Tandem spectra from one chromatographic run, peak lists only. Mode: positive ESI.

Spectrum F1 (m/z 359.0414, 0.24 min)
{359.0417, 100}
{96.9214, 25}
{232.8987, 14}
{269.0480, 9}
{315.0469, 8}
{112.8950, 7}
{199.9889, 7}
{164.0255, 6}
{90.9798, 6}
{234.8921, 5}

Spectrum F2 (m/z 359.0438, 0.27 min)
{359.0436, 100}
{269.0489, 19}
{301.0365, 8}
{287.0619, 4}
{204.0240, 4}
{240.9662, 4}
{199.9928, 4}
{270.0484, 3}
{297.0471, 3}
{146.0141, 2}

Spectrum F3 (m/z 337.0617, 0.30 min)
{337.0615, 100}
{204.0248, 15}
{279.0602, 13}
{203.0781, 4}
{233.0536, 4}
{247.0659, 3}
{132.0015, 2}
{182.0481, 2}
{217.0555, 2}
{138.0515, 2}

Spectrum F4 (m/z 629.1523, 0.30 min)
{337.0619, 100}
{338.0649, 12}
{315.0795, 11}
{629.1531, 7}

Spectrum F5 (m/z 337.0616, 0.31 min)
{337.0626, 100}
{204.0243, 11}
{279.0568, 8}
{203.0776, 3}
{217.0569, 2}
{138.0509, 2}
{132.0030, 2}
{247.0649, 2}
{178.0079, 2}
{233.0530, 2}

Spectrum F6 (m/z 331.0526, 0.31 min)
{331.0550, 100}
{243.0625, 12}
{287.0536, 11}
{269.0512, 8}
{305.0641, 7}
{261.0744, 7}
{207.0475, 6}
{199.0770, 4}
{181.0658, 4}
{195.0454, 4}

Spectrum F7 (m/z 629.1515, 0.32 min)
{337.0613, 100}
{338.0656, 13}
{315.0800, 11}
{629.1520, 9}

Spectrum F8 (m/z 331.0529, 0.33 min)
{331.0535, 100}
{287.0596, 12}
{305.0647, 10}
{243.0647, 5}
{213.0541, 4}
{261.0721, 2}
{225.0518, 2}
{244.0666, 2}
{269.0395, 2}
{128.0024, 2}

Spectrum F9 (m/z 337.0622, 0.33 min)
{337.0619, 100}
{204.0256, 15}
{279.0547, 12}
{203.0810, 9}
{221.0575, 4}
{247.0665, 4}
{146.0172, 4}
{132.0035, 3}
{233.0560, 3}
{217.0538, 3}

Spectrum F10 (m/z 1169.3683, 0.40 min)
{293.0978, 100}
{585.1893, 16}
{294.1008, 13}
{586.1889, 5}

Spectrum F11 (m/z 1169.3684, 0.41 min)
{293.0982, 100}
{585.1898, 20}
{294.1016, 11}
{586.1901, 5}

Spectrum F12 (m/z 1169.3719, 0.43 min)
{293.0981, 100}
{585.1901, 16}
{294.1014, 14}
{586.1913, 4}

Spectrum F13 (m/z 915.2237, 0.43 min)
{331.0501, 100}
{623.1352, 86}
{624.1426, 16}
{332.0528, 11}
{349.0568, 9}
{287.0580, 7}
{337.0576, 5}
{293.0996, 5}
{315.0806, 4}
{625.1382, 4}

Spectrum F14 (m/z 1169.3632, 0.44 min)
{293.0981, 100}
{585.1888, 21}
{294.1019, 11}
{586.1944, 5}
{877.2778, 5}

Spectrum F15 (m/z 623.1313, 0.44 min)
{331.0487, 100}
{540.0056, 41}
{623.1327, 34}
{477.9881, 19}
{558.0170, 18}
{349.0561, 18}
{287.0546, 13}
{332.0507, 13}
{393.9674, 13}
{305.0636, 9}

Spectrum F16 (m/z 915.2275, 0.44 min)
{331.0501, 100}
{623.1377, 88}
{624.1413, 18}
{287.0568, 10}
{337.0626, 8}
{315.0780, 6}
{625.1446, 6}
{349.0530, 6}
{332.0571, 5}
{293.0954, 5}

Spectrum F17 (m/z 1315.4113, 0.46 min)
{293.0976, 100}
{585.1880, 28}
{294.1009, 12}
{877.2758, 10}
{586.1937, 6}
{315.0775, 4}

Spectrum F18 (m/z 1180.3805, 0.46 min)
{293.0965, 100}
{315.0822, 73}
{294.1050, 17}
{585.1871, 13}
{607.1705, 11}
{899.2568, 8}
{586.1912, 6}
{295.1014, 6}
{316.0807, 5}
{900.2667, 4}

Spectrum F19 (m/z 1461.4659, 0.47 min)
{293.0985, 100}
{585.1885, 32}
{877.2787, 15}
{294.1027, 11}
{586.1920, 8}
{878.2808, 6}

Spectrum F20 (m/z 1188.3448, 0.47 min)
{315.0795, 100}
{293.0991, 43}
{607.1723, 20}
{316.0803, 14}
{623.1332, 13}
{608.1634, 5}

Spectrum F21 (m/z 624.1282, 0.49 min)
{622.0288, 100}
{331.0473, 12}
{540.0040, 4}

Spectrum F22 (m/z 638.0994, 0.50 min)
{293.0986, 100}
{349.0133, 14}
{346.0264, 13}
{160.0585, 11}
{294.0992, 6}
{161.0594, 4}
{316.0818, 4}
{350.0212, 4}
{201.0188, 4}
{247.0919, 4}

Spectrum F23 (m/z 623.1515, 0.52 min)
{331.0449, 100}
{540.0097, 53}
{287.0546, 22}
{558.0117, 19}
{477.9924, 14}
{349.0523, 13}
{332.0509, 12}
{455.9922, 10}
{393.9719, 8}
{541.0099, 8}

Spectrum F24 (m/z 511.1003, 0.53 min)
{331.0448, 100}
{293.1026, 34}
{287.0501, 23}
{225.0532, 20}
{349.0497, 19}
{332.0521, 16}
{116.0716, 12}
{335.0449, 12}
{269.0419, 11}
{195.0503, 11}

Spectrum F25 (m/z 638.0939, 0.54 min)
{293.0958, 100}
{347.0244, 12}
{349.0130, 11}
{160.0581, 9}
{294.0913, 8}
{247.0887, 7}
{295.1139, 7}
{79.0627, 7}
{134.0451, 6}
{279.2704, 6}

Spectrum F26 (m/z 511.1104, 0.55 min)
{331.0442, 100}
{349.0596, 34}
{287.0500, 28}
{305.0607, 14}
{293.0949, 13}
{241.0501, 8}
{350.0534, 7}
{289.0602, 6}
{289.0345, 6}
{285.0376, 6}

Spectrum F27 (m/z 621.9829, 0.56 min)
{331.0469, 100}
{540.0007, 43}
{349.0553, 21}
{287.0572, 16}
{393.9662, 13}
{475.9959, 13}
{477.9921, 11}
{332.0457, 11}
{305.0655, 10}
{455.9896, 10}

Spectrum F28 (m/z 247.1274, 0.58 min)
{160.0611, 100}
{132.0639, 37}
{161.0675, 9}
{230.1134, 8}
{188.0782, 5}

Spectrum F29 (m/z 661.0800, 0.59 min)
{315.0814, 100}
{661.0840, 71}
{368.9960, 22}
{366.0031, 14}
{604.9235, 11}
{241.9499, 11}
{357.9644, 10}
{292.1177, 9}
{181.7906, 8}
{474.0248, 8}

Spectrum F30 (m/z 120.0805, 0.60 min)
{120.0802, 100}
{103.0540, 12}

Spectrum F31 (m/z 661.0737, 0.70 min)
{661.0799, 100}
{315.0793, 80}
{316.0833, 10}
{472.0522, 8}
{293.0910, 8}
{325.0037, 8}
{571.0851, 8}
{386.9925, 7}
{409.9392, 6}
{515.0695, 6}

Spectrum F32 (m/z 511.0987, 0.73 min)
{331.0482, 100}
{349.0609, 19}
{346.0072, 18}
{305.0670, 16}
{229.9979, 11}
{332.0581, 10}
{287.0585, 10}
{331.7097, 7}
{448.5129, 6}
{306.0630, 6}

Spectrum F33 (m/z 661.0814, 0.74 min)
{661.0846, 100}
{315.0784, 50}
{528.0335, 15}
{516.0779, 14}
{316.0441, 12}
{394.0568, 11}
{238.9996, 9}
{279.0603, 8}
{475.9942, 8}
{396.9779, 8}

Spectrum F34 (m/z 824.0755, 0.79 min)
{644.0110, 100}
{645.0184, 30}
{315.0837, 27}
{203.0535, 22}
{293.0975, 9}
{692.0140, 9}
{204.0571, 8}
{298.9333, 8}
{529.1840, 7}
{361.0140, 6}

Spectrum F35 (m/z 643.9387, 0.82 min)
{353.0306, 100}
{464.8088, 40}
{293.1053, 37}
{337.0625, 33}
{160.0615, 29}
{437.9887, 29}
{354.0052, 28}
{323.0178, 26}
{194.0081, 24}
{355.0305, 23}

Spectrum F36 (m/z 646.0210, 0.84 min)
{644.0081, 100}
{353.0324, 27}
{371.0469, 9}
{438.9601, 8}
{354.0227, 7}
{544.0997, 7}
{315.0797, 7}
{373.0497, 6}
{359.0475, 6}
{317.0468, 5}

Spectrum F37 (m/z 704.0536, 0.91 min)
{644.0161, 100}
{645.0224, 30}
{428.4540, 13}
{203.0995, 8}
{356.8247, 8}
{332.9977, 7}
{160.1210, 5}
{408.9801, 5}
{601.8679, 5}
{203.0528, 5}

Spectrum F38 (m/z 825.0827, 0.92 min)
{203.0517, 100}
{644.0090, 92}
{645.0005, 12}
{202.9874, 5}
{611.4974, 5}
{454.0483, 5}
{604.7345, 4}
{645.0698, 4}
{337.0597, 4}
{362.6986, 4}

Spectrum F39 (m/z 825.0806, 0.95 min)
{644.0161, 100}
{203.0512, 49}
{645.0183, 20}
{643.9335, 6}
{204.0587, 5}
{397.8595, 4}

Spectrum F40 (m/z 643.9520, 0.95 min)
{643.9525, 100}
{203.0581, 59}
{254.9330, 49}
{315.1198, 45}
{477.9656, 42}
{346.9058, 40}
{353.0220, 38}
{601.9520, 38}
{641.1502, 35}
{248.9946, 33}

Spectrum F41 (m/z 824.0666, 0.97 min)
{644.0085, 100}
{203.0521, 67}
{645.0093, 14}
{643.9542, 8}
{204.0558, 6}
{378.9667, 6}
{647.8964, 5}
{598.0060, 5}
{517.0003, 5}
{557.5110, 4}

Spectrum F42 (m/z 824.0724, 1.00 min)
{644.0114, 100}
{203.0515, 52}
{645.0189, 10}
{315.0731, 8}

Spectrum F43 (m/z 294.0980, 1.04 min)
{160.0599, 100}
{132.0653, 35}
{114.0589, 6}
{161.0618, 5}
{294.1015, 5}
{133.0678, 4}

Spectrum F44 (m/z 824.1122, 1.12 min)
{644.0178, 100}
{203.0516, 56}
{645.0070, 13}
{204.0582, 9}
{477.9113, 7}
{593.9269, 5}
{162.0156, 5}
{709.9430, 5}
{221.0677, 5}
{464.8797, 5}

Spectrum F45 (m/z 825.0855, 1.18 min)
{644.0106, 100}
{203.0536, 72}
{645.0192, 13}
{568.8945, 7}
{538.8754, 6}
{578.8796, 6}
{204.0657, 5}
{643.9528, 5}
{646.0138, 5}
{766.9726, 5}

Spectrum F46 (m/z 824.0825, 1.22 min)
{644.0065, 100}
{203.0538, 41}
{645.0199, 32}
{645.4453, 5}
{646.0229, 5}
{606.7819, 5}
{718.8762, 5}
{135.0041, 4}

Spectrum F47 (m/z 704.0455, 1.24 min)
{644.0112, 100}
{647.6269, 16}
{645.0062, 11}
{203.0507, 7}
{643.8980, 5}
{310.0302, 5}
{489.1020, 4}
{432.9727, 4}

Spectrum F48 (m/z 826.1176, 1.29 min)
{644.0084, 100}
{622.0292, 70}
{203.0530, 49}
{645.0209, 20}
{188.0689, 18}
{204.0580, 7}
{623.0238, 7}
{522.9786, 7}
{568.3341, 6}
{540.0092, 6}

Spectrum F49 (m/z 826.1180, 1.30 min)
{644.0123, 100}
{622.0278, 82}
{203.0544, 63}
{188.0713, 25}
{205.0991, 25}
{645.0177, 16}
{623.0276, 15}
{660.9331, 7}
{162.8907, 6}
{649.0459, 6}

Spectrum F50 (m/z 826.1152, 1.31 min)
{644.0115, 100}
{622.0284, 96}
{203.0536, 60}
{205.0965, 31}
{645.0202, 24}
{623.0221, 19}
{188.0655, 14}
{189.0830, 9}
{170.0642, 8}
{146.0594, 6}

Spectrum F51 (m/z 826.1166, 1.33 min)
{622.0309, 100}
{644.0097, 98}
{203.0537, 47}
{205.0973, 42}
{623.0266, 16}
{189.0760, 12}
{188.0715, 10}
{558.0095, 9}
{645.0081, 7}
{539.9933, 6}

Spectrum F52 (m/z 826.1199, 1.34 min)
{622.0294, 100}
{644.0112, 82}
{203.0546, 35}
{205.0988, 29}
{188.0712, 15}
{623.0375, 12}
{645.0220, 9}
{762.9294, 7}
{206.1031, 6}
{384.9621, 6}

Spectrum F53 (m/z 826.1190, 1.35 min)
{622.0285, 100}
{644.0115, 69}
{203.0506, 29}
{645.0189, 20}
{205.0933, 20}
{188.0677, 11}
{206.1025, 8}
{623.0425, 6}
{620.0923, 5}

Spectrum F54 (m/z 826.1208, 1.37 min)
{622.0292, 100}
{644.0139, 62}
{205.0956, 34}
{203.0543, 27}
{188.0719, 25}
{645.0304, 12}
{623.0367, 10}
{624.0311, 4}
{288.9909, 4}

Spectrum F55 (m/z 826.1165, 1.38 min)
{622.0309, 100}
{644.0138, 51}
{188.0696, 24}
{205.0993, 22}
{203.0533, 21}
{623.0320, 16}
{645.0135, 15}
{321.2109, 4}
{624.0556, 4}

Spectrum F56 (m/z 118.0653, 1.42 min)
{118.0661, 100}
{118.0870, 30}
{117.0592, 23}
{118.0068, 5}

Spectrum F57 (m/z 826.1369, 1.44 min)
{622.0291, 100}
{644.0093, 75}
{205.0979, 32}
{188.0718, 26}
{203.0555, 22}
{623.0280, 17}
{645.0181, 9}
{540.0012, 9}
{189.0764, 7}
{624.0261, 5}

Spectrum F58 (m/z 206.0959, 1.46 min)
{188.0708, 100}
{146.0602, 20}
{189.0749, 15}
{144.0814, 4}

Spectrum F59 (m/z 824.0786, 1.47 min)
{622.0242, 100}
{644.0135, 88}
{203.0533, 21}
{205.0973, 21}
{188.0689, 19}
{645.0170, 16}
{204.0522, 8}
{212.9121, 5}
{367.3851, 5}
{689.8724, 5}

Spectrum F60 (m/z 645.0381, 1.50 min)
{446.9868, 100}
{184.9372, 91}
{203.0551, 77}
{452.2055, 70}
{484.8817, 56}
{540.8030, 44}
{523.0621, 37}

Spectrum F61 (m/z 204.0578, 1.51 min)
{188.0708, 100}
{146.0584, 38}
{144.0814, 24}
{189.0770, 16}
{132.0780, 9}
{95.1014, 8}
{118.0636, 8}
{188.0304, 4}

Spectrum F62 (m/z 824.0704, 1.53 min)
{644.0106, 100}
{203.0520, 42}
{645.0098, 34}
{622.0181, 17}
{204.0492, 12}
{644.7109, 8}
{280.8107, 7}
{568.9328, 7}
{645.1951, 6}
{634.5214, 5}

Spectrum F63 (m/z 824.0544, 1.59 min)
{644.0100, 100}
{203.0506, 46}
{622.0267, 18}
{644.9936, 16}
{659.9171, 11}
{204.0600, 10}
{172.9896, 10}
{606.7504, 10}
{368.1230, 9}
{409.1544, 9}

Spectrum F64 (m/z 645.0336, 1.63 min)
{534.3676, 100}
{345.0310, 97}
{475.0723, 94}
{203.0485, 91}
{396.8680, 84}
{454.9361, 84}
{540.9129, 81}
{250.0674, 72}
{435.7986, 56}
{483.0013, 50}

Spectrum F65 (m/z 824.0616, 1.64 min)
{644.0105, 100}
{203.0523, 55}
{645.0085, 15}
{619.8170, 7}
{458.7575, 6}
{659.8400, 5}
{112.9391, 5}
{528.8802, 5}
{644.9445, 5}
{627.7859, 5}

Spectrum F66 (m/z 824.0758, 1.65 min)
{644.0078, 100}
{203.0546, 42}
{645.0190, 23}
{622.0325, 9}
{459.8783, 7}
{552.8983, 7}
{762.9199, 7}
{623.0410, 6}
{762.0443, 5}
{339.4224, 5}

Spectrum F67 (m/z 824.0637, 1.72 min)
{644.0137, 100}
{203.0537, 45}
{645.0135, 31}
{501.7891, 8}
{564.7803, 7}
{477.9929, 7}
{647.0372, 7}
{552.9980, 6}
{628.9276, 6}
{601.8932, 6}

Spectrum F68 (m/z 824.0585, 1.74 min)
{644.0117, 100}
{645.0135, 25}
{203.0569, 24}
{780.7341, 11}
{322.0504, 11}
{568.8499, 9}
{226.9548, 7}
{512.7706, 7}
{695.2852, 7}
{697.0282, 7}

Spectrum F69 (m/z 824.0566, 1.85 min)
{644.0156, 100}
{203.0492, 43}
{645.0201, 14}
{287.0939, 10}
{440.9531, 10}
{489.8031, 9}
{227.0853, 7}
{685.0186, 7}
{692.8146, 7}
{643.8940, 6}

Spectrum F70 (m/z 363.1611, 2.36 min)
{363.1619, 100}
{326.7959, 10}
{182.9886, 9}
{226.9530, 8}
{120.0831, 8}
{203.0676, 7}
{249.9844, 7}
{318.8398, 7}
{212.9858, 7}
{240.9681, 7}

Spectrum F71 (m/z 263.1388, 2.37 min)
{263.1397, 100}
{217.1354, 24}
{159.0051, 18}
{206.9760, 12}
{216.1104, 11}
{135.0022, 9}

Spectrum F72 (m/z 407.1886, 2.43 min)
{407.1886, 100}
{401.8256, 9}
{86.0988, 8}
{405.1722, 8}
{390.0458, 8}
{404.8761, 7}
{130.0606, 7}
{147.0217, 7}
{313.7875, 5}
{161.0565, 5}

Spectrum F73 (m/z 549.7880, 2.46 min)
{549.7861, 100}
{296.1473, 18}
{373.1760, 12}
{396.0673, 12}
{512.2775, 11}
{481.2531, 11}
{133.0951, 10}
{110.0729, 10}
{159.0908, 10}
{158.9802, 10}

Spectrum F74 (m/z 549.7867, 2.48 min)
{549.7866, 100}
{306.1196, 13}
{507.9774, 11}
{314.9906, 10}
{362.1526, 10}
{435.1871, 9}
{324.1574, 9}
{85.0299, 9}
{444.8659, 9}
{253.0945, 8}

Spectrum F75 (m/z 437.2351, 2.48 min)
{437.2342, 100}
{401.0289, 3}
{377.9713, 3}
{369.1923, 3}
{282.9507, 2}
{405.4186, 2}
{302.9843, 2}
{418.2313, 2}
{338.1826, 2}
{370.9055, 2}

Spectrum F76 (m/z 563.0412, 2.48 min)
{293.0157, 100}
{295.0215, 17}
{294.0142, 14}
{161.0205, 10}
{522.6989, 10}
{423.3114, 9}
{486.8751, 9}
{561.2794, 8}
{311.0248, 7}
{402.9665, 7}

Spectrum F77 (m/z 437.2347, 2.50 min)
{437.2367, 100}
{389.9428, 13}
{86.9539, 11}
{358.7903, 10}
{183.1478, 10}
{362.8740, 10}
{220.1046, 9}
{225.1230, 9}
{129.1068, 9}
{263.1455, 9}

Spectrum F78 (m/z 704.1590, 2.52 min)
{644.0092, 100}
{274.0899, 60}
{292.1020, 51}
{201.1249, 31}
{366.1500, 26}
{645.0178, 19}
{196.0619, 17}
{204.0902, 16}
{186.0770, 14}
{428.2513, 13}

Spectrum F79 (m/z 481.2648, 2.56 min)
{481.2646, 100}
{360.9288, 11}
{298.8020, 11}
{406.2639, 11}
{243.8549, 10}
{444.3135, 10}
{165.1015, 9}
{454.9388, 9}
{359.9129, 9}
{363.2021, 9}

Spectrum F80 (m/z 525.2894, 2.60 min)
{525.2871, 100}
{181.9249, 7}
{440.6698, 6}
{504.2760, 5}
{465.1683, 5}
{155.0885, 5}
{443.7612, 5}
{236.9886, 5}
{332.7669, 5}
{378.8795, 4}

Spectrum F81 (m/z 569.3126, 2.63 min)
{569.3157, 100}
{478.7409, 7}
{556.6970, 7}
{357.0290, 6}
{428.2695, 6}
{133.0837, 5}
{397.2136, 5}
{508.2784, 5}
{229.1204, 5}
{412.2173, 4}

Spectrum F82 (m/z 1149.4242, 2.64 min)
{1149.4210, 100}
{130.0502, 42}
{215.1034, 37}
{147.0750, 28}
{249.1258, 19}
{588.2281, 15}
{1147.0867, 15}
{1138.0891, 15}
{169.0980, 13}
{1100.9047, 13}

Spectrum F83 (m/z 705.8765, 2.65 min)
{644.0101, 100}
{645.0215, 14}
{173.1278, 9}
{537.7559, 8}
{254.1580, 7}
{424.7536, 7}
{469.9404, 7}
{604.8704, 7}
{476.0839, 7}
{197.1245, 7}

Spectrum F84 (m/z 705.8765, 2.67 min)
{644.0124, 100}
{645.0097, 24}
{201.1300, 10}
{639.0089, 7}
{614.6637, 7}
{685.6242, 7}
{400.9847, 6}
{586.3154, 6}
{424.2503, 6}
{588.3434, 6}

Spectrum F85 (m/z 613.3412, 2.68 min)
{613.3400, 100}
{200.1004, 6}
{493.3479, 5}
{527.5688, 4}
{344.8786, 4}
{218.9142, 4}
{201.1229, 4}
{431.7166, 3}
{534.6846, 3}
{423.1497, 3}

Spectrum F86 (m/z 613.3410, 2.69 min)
{613.3421, 100}
{386.2624, 14}
{362.8420, 11}
{445.8538, 11}
{571.2901, 9}
{295.9495, 9}
{458.2141, 9}
{456.0738, 8}
{427.2984, 7}
{564.6343, 7}

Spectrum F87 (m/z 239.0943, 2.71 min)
{239.0919, 100}
{179.0692, 40}
{193.0854, 36}
{194.0892, 23}
{221.0826, 14}
{210.9203, 12}
{180.0729, 12}
{200.9347, 9}
{177.0544, 8}
{181.0739, 7}

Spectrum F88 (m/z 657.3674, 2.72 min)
{657.3656, 100}
{576.9619, 6}
{599.7468, 6}
{521.9381, 6}
{525.9742, 5}
{539.7480, 5}
{320.7105, 5}
{412.6868, 5}
{474.2090, 5}
{346.7302, 4}

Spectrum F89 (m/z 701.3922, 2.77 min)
{644.0126, 100}
{645.0024, 12}
{552.2921, 10}
{517.5155, 8}
{439.7335, 8}
{490.7582, 7}
{102.0531, 7}
{698.0488, 7}
{449.7759, 6}
{82.0648, 6}

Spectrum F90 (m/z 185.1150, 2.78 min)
{185.1150, 100}
{181.9499, 45}
{145.9290, 31}
{163.9424, 26}
{161.9719, 25}
{128.9497, 24}
{143.9610, 19}
{132.9686, 17}
{117.9826, 15}
{105.9334, 13}

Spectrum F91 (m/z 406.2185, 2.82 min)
{406.2155, 100}
{322.3744, 16}
{143.0942, 14}
{312.1308, 14}
{319.0306, 14}
{363.9663, 13}
{381.8457, 13}
{299.1044, 12}
{324.3440, 12}
{199.9968, 12}

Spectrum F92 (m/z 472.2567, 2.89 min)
{472.2555, 100}
{410.9609, 10}
{355.9238, 10}
{233.1329, 9}
{283.9601, 9}
{401.3482, 9}
{210.9217, 9}
{374.0910, 9}
{391.7318, 9}
{134.0885, 8}

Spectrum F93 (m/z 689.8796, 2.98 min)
{173.1293, 100}
{129.1048, 26}
{201.1285, 24}
{442.2319, 17}
{656.3897, 14}
{515.2809, 14}
{174.1236, 12}
{245.1348, 12}
{587.3145, 11}
{654.6821, 11}

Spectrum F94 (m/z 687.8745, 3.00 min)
{173.1287, 100}
{201.1221, 47}
{129.0999, 35}
{654.3658, 27}
{174.1307, 22}
{227.1054, 17}
{587.3146, 17}
{188.1406, 17}
{486.2799, 17}
{628.3575, 17}

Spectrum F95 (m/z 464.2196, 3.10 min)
{464.2203, 100}
{297.1241, 33}
{298.1321, 9}
{404.2072, 6}
{237.1041, 6}
{280.1073, 3}
{288.1039, 3}
{364.3435, 3}
{197.1056, 3}
{235.0976, 3}

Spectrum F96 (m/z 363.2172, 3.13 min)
{363.2184, 100}
{345.2106, 16}
{267.1715, 14}
{361.2346, 14}
{284.0682, 13}
{327.1976, 12}
{297.1978, 10}
{121.0634, 10}
{86.9563, 10}
{290.8533, 10}

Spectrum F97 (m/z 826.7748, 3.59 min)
{120.0801, 100}
{86.0951, 76}
{824.9115, 57}
{159.0929, 56}
{129.1005, 52}
{563.3058, 40}
{819.7322, 35}
{819.7963, 34}
{824.0277, 32}
{245.0815, 31}

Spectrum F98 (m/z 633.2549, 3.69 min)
{633.2558, 100}
{299.1393, 33}
{429.1738, 9}
{427.1495, 8}
{488.0149, 5}
{498.9413, 5}
{225.1089, 5}
{300.1461, 4}
{327.1347, 4}
{255.1137, 4}

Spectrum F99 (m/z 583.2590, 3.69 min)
{583.2590, 100}
{297.1236, 45}
{524.2522, 12}
{480.2454, 9}
{339.1454, 9}
{409.2034, 8}
{523.7965, 8}
{211.0723, 8}
{272.2179, 8}
{327.1467, 8}

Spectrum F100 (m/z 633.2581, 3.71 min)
{633.2558, 100}
{299.1393, 29}
{429.1648, 10}
{327.1390, 6}
{300.1389, 5}
{459.2734, 4}
{255.1144, 4}
{287.1375, 4}
{515.2385, 4}
{328.1396, 4}

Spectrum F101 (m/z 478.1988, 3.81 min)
{478.1971, 100}
{450.2056, 36}
{460.1911, 19}
{451.2140, 18}
{297.1290, 15}
{298.1239, 12}
{434.1896, 10}
{461.1893, 9}
{335.1604, 9}
{211.1199, 9}

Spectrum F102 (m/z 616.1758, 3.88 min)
{616.1766, 100}
{557.1638, 24}
{498.1526, 10}
{614.1772, 8}
{558.1667, 7}
{559.1703, 2}
{497.1377, 1}
{540.0024, 1}
{477.9899, 1}

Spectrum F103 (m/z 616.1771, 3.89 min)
{616.1768, 100}
{557.1635, 18}
{498.1512, 7}
{614.1820, 7}
{558.1669, 6}
{499.1528, 2}
{559.1754, 1}
{555.1675, 1}
{500.1560, 1}

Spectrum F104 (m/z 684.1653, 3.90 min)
{656.1693, 100}
{657.1708, 49}
{521.1423, 30}
{594.1616, 26}
{658.1732, 15}
{522.1476, 13}
{638.1409, 11}
{639.1641, 10}
{595.1776, 10}
{654.1754, 8}

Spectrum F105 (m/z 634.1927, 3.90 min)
{632.1728, 100}
{634.1859, 18}
{573.1524, 17}
{588.1901, 14}
{608.5677, 14}
{431.1542, 10}
{546.6630, 10}
{325.2015, 10}
{489.1245, 10}
{463.3026, 9}

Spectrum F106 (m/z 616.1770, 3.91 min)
{616.1769, 100}
{557.1628, 12}
{614.1805, 7}
{498.1485, 5}
{558.1645, 4}
{499.1532, 2}
{555.1664, 1}
{559.1694, 1}

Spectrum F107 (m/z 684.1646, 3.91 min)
{656.1675, 100}
{657.1731, 42}
{521.1375, 13}
{594.1774, 13}
{595.1739, 10}
{654.1710, 8}
{638.1639, 8}
{498.1565, 7}
{522.1464, 7}
{612.1777, 6}

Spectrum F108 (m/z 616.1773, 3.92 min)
{616.1769, 100}
{557.1622, 17}
{614.1822, 7}
{498.1499, 7}
{558.1661, 6}
{499.1517, 2}
{555.1680, 1}
{559.1681, 1}

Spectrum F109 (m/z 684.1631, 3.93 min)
{656.1709, 100}
{657.1701, 43}
{594.1738, 16}
{521.1400, 14}
{684.1695, 11}
{638.1547, 9}
{595.1631, 7}
{612.1745, 7}
{626.1542, 5}
{654.1780, 4}

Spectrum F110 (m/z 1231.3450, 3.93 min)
{1231.3463, 100}
{615.1689, 47}
{616.1707, 37}
{571.1769, 17}
{1229.3514, 15}
{617.1754, 12}
{613.1749, 6}
{684.8609, 6}
{498.1522, 6}
{572.1747, 5}

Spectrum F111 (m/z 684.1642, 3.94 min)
{656.1702, 100}
{657.1729, 46}
{594.1657, 20}
{658.1755, 11}
{521.1465, 9}
{655.1700, 8}
{639.1710, 7}
{684.1671, 7}
{612.1775, 6}
{595.1707, 6}

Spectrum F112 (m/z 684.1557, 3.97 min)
{656.1674, 100}
{657.1714, 50}
{638.1590, 17}
{654.1709, 12}
{595.1730, 9}
{594.1667, 9}
{658.1770, 8}
{682.1706, 6}
{183.1487, 6}
{539.1404, 6}

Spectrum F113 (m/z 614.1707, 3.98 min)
{557.1627, 100}
{498.1478, 47}
{558.1664, 40}
{499.1510, 19}
{555.1659, 8}
{559.1659, 5}

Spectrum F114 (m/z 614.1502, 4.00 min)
{557.1630, 100}
{498.1482, 37}
{558.1649, 37}
{499.1531, 19}
{555.1641, 8}
{497.1493, 7}
{572.1556, 6}

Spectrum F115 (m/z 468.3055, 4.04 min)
{468.3091, 100}
{184.0738, 96}
{104.1038, 19}
{285.2443, 14}
{336.1375, 9}
{205.9696, 9}
{397.1712, 9}
{124.9969, 9}
{169.1129, 9}
{221.0172, 8}

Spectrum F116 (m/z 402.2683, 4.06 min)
{402.2707, 100}
{321.2282, 19}
{384.2622, 18}
{400.2731, 14}
{372.8550, 12}
{302.0143, 11}
{378.8065, 10}
{357.2493, 9}
{124.0294, 9}
{299.9035, 8}

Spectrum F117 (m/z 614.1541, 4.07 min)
{557.1612, 100}
{572.1481, 51}
{558.1725, 49}
{498.1493, 42}
{499.1519, 21}
{573.1539, 15}
{526.1507, 14}
{559.1684, 10}
{555.1576, 10}
{497.1369, 9}

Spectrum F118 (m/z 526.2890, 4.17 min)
{385.2735, 100}
{386.2770, 37}
{524.2718, 16}
{524.3789, 6}
{159.0793, 6}
{482.5094, 6}
{463.7554, 6}
{439.5250, 5}
{221.0122, 5}
{337.1151, 5}

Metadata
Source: Homo sapiens
Instrument: maXis
Preparation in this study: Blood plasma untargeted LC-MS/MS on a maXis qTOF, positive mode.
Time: 000 min after dosing
Clinical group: before antibiotics
Treatment: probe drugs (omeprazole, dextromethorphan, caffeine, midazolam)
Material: blood plasma
Method: LC-MS/MS positive mode maXis
Dataset: INN - Drug Metabolism Blood
